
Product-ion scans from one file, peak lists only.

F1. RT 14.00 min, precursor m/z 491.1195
strong (>30%): 491.1195
weak (<5%): 285.0408 299.0297 300.0270 329.0660 478.1002
